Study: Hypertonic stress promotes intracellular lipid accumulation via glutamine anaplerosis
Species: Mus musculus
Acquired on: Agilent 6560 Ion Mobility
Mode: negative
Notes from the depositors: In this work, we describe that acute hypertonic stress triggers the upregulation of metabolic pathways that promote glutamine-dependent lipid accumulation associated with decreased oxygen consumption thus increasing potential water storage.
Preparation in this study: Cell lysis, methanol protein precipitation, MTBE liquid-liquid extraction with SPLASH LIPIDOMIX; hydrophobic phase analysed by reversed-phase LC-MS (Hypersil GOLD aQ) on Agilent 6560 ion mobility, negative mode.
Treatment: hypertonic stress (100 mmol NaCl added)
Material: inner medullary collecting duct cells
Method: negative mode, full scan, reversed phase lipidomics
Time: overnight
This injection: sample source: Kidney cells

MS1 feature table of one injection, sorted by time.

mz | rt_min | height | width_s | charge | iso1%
313.2381 | 4.63 | 9.4e3 | 23 | - | -
559.3738 | 4.63 | 8.9e3 | 11 | - | -
552.3295 | 4.65 | 2.1e4 | 14 | 1 | 31
146.9657 | 4.65 | 8.8e3 | 27 | - | -
353.0082 | 4.66 | 8.0e3 | 97 | - | -
304.9976 | 4.66 | 7.7e3 | 21 | - | -
355.0131 | 4.70 | 1.0e4 | 51 | - | -
242.9889 | 4.70 | 8.7e3 | 46 | - | -
483.0138 | 4.70 | 8.1e3 | 15 | - | -
464.2783 | 4.75 | 1.1e4 | 15 | - | -
417.2106 | 4.78 | 1.6e4 | 18 | 1 | 27
650.4030 | 4.78 | 1.1e4 | 11 | 1 | 44
280.9985 | 4.78 | 8.2e3 | 48 | - | -
285.0001 | 4.78 | 7.8e3 | 60 | - | -
361.0084 | 4.81 | 8.0e3 | 56 | - | -
451.0150 | 4.81 | 7.9e3 | 27 | - | -
371.0095 | 4.81 | 7.8e3 | 71 | - | -
317.0060 | 4.83 | 9.1e3 | 10 | - | -
241.0078 | 4.85 | 9.1e3 | 48 | - | -
242.9907 | 4.85 | 8.3e3 | 6 | - | -
461.0169 | 4.85 | 7.8e3 | 44 | - | -
512.3360 | 4.93 | 1.7e4 | 10 | - | -
1061.6766 | 4.98 | 2.3e4 | 9 | 1 | 68
557.3212 | 4.98 | 1.1e4 | 11 | 1 | 41
997.6242 | 4.98 | 8.8e3 | 11 | 1 | 55
608.3184 | 5.00 | 1.3e4 | 10 | 1 | 39
327.2539 | 5.05 | 8.5e3 | 25 | - | -
368.3165 | 5.05 | 8.4e3 | 16 | - | -
973.6249 | 5.06 | 1.2e4 | 13 | 1 | 62
286.9945 | 5.06 | 7.6e3 | 7 | - | -
1068.7207 | 5.08 | 1.8e4 | 9 | 1 | 66
339.2902 | 5.08 | 9.7e3 | 16 | - | -
594.3412 | 5.10 | 1.7e4 | 12 | 1 | 36
538.3506 | 5.11 | 9.9e3 | 12 | 1 | 42
980.6688 | 5.13 | 1.8e4 | 8 | 1 | 50
1007.6875 | 5.13 | 1.7e4 | 18 | - | -
623.3201 | 5.15 | 2.1e4 | 21 | - | -
641.3771 | 5.15 | 2.1e4 | 12 | 1 | 28
1030.6844 | 5.15 | 1.3e4 | 8 | 1 | 50
535.3046 | 5.15 | 1.3e4 | 19 | 1 | 43
512.3620 | 5.16 | 1.8e4 | 10 | - | -
1100.7739 | 5.16 | 1.1e4 | 8 | - | -
583.3340 | 5.16 | 8.8e3 | 16 | - | -
1023.6396 | 5.16 | 7.6e3 | 19 | 1 | 68
1623.1253 | 5.18 | 7.9e3 | 7 | 1 | 81
1056.6996 | 5.20 | 8.8e3 | 12 | 1 | 79
634.3345 | 5.21 | 1.2e4 | 12 | 1 | 48
423.3836 | 5.23 | 1.9e4 | 14 | 1 | 32
1049.6560 | 5.23 | 8.2e3 | 9 | 1 | 74
1013.7282 | 5.26 | 1.5e4 | 9 | 1 | 64
664.4185 | 5.30 | 1.6e4 | 10 | 1 | 39
999.6408 | 5.31 | 1.5e4 | 18 | 1 | 59
553.3248 | 5.31 | 9.2e3 | 11 | - | -
281.2486 | 5.31 | 9.0e3 | 19 | - | -
971.6810 | 5.31 | 8.3e3 | 7 | - | -
467.0148 | 5.31 | 8.0e3 | 93 | - | -
305.0080 | 5.31 | 7.7e3 | 30 | - | -
964.6380 | 5.33 | 2.2e4 | 8 | 1 | 52
286.9988 | 5.33 | 9.4e3 | 83 | - | -
957.5946 | 5.34 | 1.9e4 | 7 | 1 | 49
271.2277 | 5.34 | 1.5e4 | 10 | - | -
546.2811 | 5.34 | 1.5e4 | 10 | 1 | 35
369.3001 | 5.34 | 8.4e3 | 12 | - | -
331.0035 | 5.34 | 8.3e3 | 77 | - | -
369.0029 | 5.34 | 8.2e3 | 30 | - | -
418.3055 | 5.34 | 7.9e3 | 7 | - | -
557.3011 | 5.36 | 9.4e3 | 8 | - | -
395.0108 | 5.36 | 8.1e3 | 77 | - | -
487.3102 | 5.38 | 1.2e4 | 8 | - | -
483.0181 | 5.38 | 8.4e3 | 91 | - | -
257.2263 | 5.39 | 7.8e3 | 7 | - | -
264.9912 | 5.41 | 8.6e3 | 45 | - | -
254.9874 | 5.41 | 7.8e3 | 53 | - | -
713.3510 | 5.43 | 1.3e4 | 12 | 1 | 42
451.0151 | 5.44 | 7.9e3 | 21 | - | -
241.0082 | 5.46 | 9.3e3 | 28 | - | -
690.4339 | 5.48 | 8.7e3 | 17 | - | -
516.3110 | 5.49 | 1.9e4 | 11 | 1 | 35
959.6453 | 5.51 | 8.0e3 | 10 | 1 | 68
411.0111 | 5.51 | 7.8e3 | 37 | - | -
594.3416 | 5.53 | 1.4e4 | 10 | 1 | 47
543.3406 | 5.54 | 1.1e4 | 11 | - | -
297.2431 | 5.58 | 1.6e4 | 17 | - | -
554.3439 | 5.61 | 1.7e4 | 8 | 1 | 39
917.6347 | 5.61 | 1.7e4 | 8 | 1 | 54
491.3227 | 5.61 | 1.4e4 | 12 | - | -
1080.6713 | 5.61 | 8.9e3 | 8 | 1 | 57
330.9982 | 5.63 | 8.5e3 | 8 | - | -
563.3429 | 5.64 | 1.0e4 | 12 | - | -
919.6499 | 5.64 | 9.0e3 | 9 | 1 | 64
242.9920 | 5.64 | 7.9e3 | 11 | - | -
600.3847 | 5.68 | 1.7e4 | 10 | 1 | 39
943.6491 | 5.71 | 7.8e3 | 7 | 1 | 53
506.2859 | 5.71 | 7.7e3 | 6 | - | -
945.6650 | 5.73 | 1.4e4 | 8 | 1 | 55
466.2950 | 5.74 | 1.2e4 | 6 | 1 | 39
1059.7337 | 5.74 | 8.5e3 | 7 | 1 | 55
283.0041 | 5.74 | 7.6e3 | 32 | - | -
303.0048 | 5.78 | 8.4e3 | 11 | - | -
349.0084 | 5.78 | 7.6e3 | 7 | - | -
